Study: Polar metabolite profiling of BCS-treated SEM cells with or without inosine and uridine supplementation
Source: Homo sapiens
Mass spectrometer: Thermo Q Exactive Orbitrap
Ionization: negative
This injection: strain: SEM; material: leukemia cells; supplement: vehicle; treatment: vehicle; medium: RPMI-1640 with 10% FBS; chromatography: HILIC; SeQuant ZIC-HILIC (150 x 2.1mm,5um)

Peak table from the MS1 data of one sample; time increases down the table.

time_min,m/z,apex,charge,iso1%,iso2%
0.14,173.830,2.9e4,-,-,-
0.18,220.179,6.0e4,-,-,-
0.18,282.280,1.9e4,-,-,-
0.20,398.873,1.8e4,-,-,-
0.22,94.984,3.1e4,-,-,-
0.22,346.872,2.5e4,-,-,-
0.22,510.875,2.0e4,-,-,-
0.22,338.343,2.0e4,-,-,-
0.22,155.948,1.9e4,-,-,-
0.24,163.114,4.6e5,1,12,-
0.24,149.098,3.1e4,-,-,-
0.24,170.029,3.1e4,-,-,-
0.24,337.906,2.7e4,-,-,-
0.24,215.013,2.2e4,-,-,-
0.26,125.901,4.9e4,-,-,-
0.26,348.869,2.7e4,-,-,-
0.26,94.978,2.5e4,-,-,-
0.26,165.032,2.1e4,-,-,-
0.28,130.932,7.5e4,-,-,-
0.28,440.872,2.5e4,-,-,-
0.28,299.913,2.1e4,-,-,-
0.30,295.207,2.7e4,-,-,-
0.30,288.949,2.6e4,-,-,-
0.32,269.100,3.4e4,-,-,-
0.32,364.359,2.0e4,-,-,-
0.32,169.015,1.8e4,-,-,-
0.34,113.062,2.2e4,-,-,-
0.38,76.970,3.8e5,-,-,-
0.38,106.042,2.9e5,-,-,-
0.38,136.053,3.6e4,-,-,-
0.38,95.025,3.6e4,-,-,-
0.40,309.101,2.4e4,-,-,-
0.42,367.973,2.6e4,-,-,-
0.46,125.902,4.1e4,-,-,-
0.46,319.899,2.2e4,-,-,-
0.46,394.938,2.0e4,-,-,-
0.46,206.047,2.0e4,-,-,-
0.46,238.109,1.9e4,-,-,-
0.48,148.053,4.9e4,-,-,-
0.48,82.041,2.7e4,-,-,-
0.48,143.036,1.9e4,-,-,-
0.50,151.053,2.2e4,-,-,-
0.50,238.128,2.0e4,-,-,-
0.52,291.008,2.2e4,-,-,-
0.54,292.891,5.1e4,-,-,-
0.54,127.041,1.8e4,-,-,-
0.58,310.902,3.6e4,-,-,-
0.58,233.925,3.0e4,-,-,-
0.60,124.005,2.6e4,-,-,-
0.60,147.021,1.9e4,-,-,-
0.62,146.047,2.3e4,-,-,-
0.64,211.098,1.9e4,-,-,-
0.66,156.031,1.8e4,-,-,-
0.71,129.021,3.9e5,-,-,-
0.71,179.996,2.5e4,-,-,-
0.75,138.021,3.7e5,-,-,-
0.75,299.913,2.5e4,-,-,-
0.75,157.015,2.3e4,-,-,-
0.75,270.134,1.9e4,-,-,-
0.77,488.962,2.7e4,-,-,-
0.79,145.088,2.5e4,-,-,-
0.79,260.929,2.3e4,-,-,-
0.79,101.036,2.1e4,-,-,-
0.79,130.052,1.8e4,-,-,-
0.81,168.051,1.8e4,-,-,-
0.83,129.021,3.8e5,-,-,-
0.83,235.134,1.9e4,-,-,-
0.83,227.093,1.8e4,-,-,-
0.85,405.286,2.5e4,-,-,-
0.85,147.021,2.1e4,-,-,-
0.85,211.207,2.0e4,-,-,-
0.87,529.462,7.9e4,-,-,-
0.87,124.005,3.1e4,-,-,-
0.87,394.986,2.8e4,-,-,-
0.87,210.973,2.3e4,-,-,-
0.87,165.032,1.9e4,-,-,-
0.89,380.862,2.4e4,-,-,-
0.91,139.977,2.2e4,-,-,-
0.91,144.031,2.1e4,-,-,-
0.93,242.961,2.0e4,-,-,-
0.93,142.016,1.8e4,-,-,-
0.95,302.928,2.2e4,-,-,-
0.95,141.057,2.1e4,-,-,-
0.95,337.311,2.1e4,-,-,-
0.95,277.181,1.9e4,-,-,-
0.95,219.940,1.9e4,-,-,-
0.97,125.902,2.8e4,-,-,-
0.97,353.200,1.8e4,-,-,-
0.99,227.129,2.5e4,-,-,-
0.99,92.025,2.0e4,-,-,-
1.01,850.614,1.8e4,-,-,-
1.03,530.465,3.4e4,-,-,-
1.03,264.160,2.2e4,-,-,-
1.03,299.202,2.0e4,-,-,-
1.07,314.886,1.8e4,-,-,-
1.09,211.019,2.1e4,-,-,-
1.09,180.031,2.0e4,-,-,-
1.13,212.974,2.3e4,-,-,-
1.13,113.062,2.1e4,-,-,-
1.15,229.145,2.1e4,-,-,-
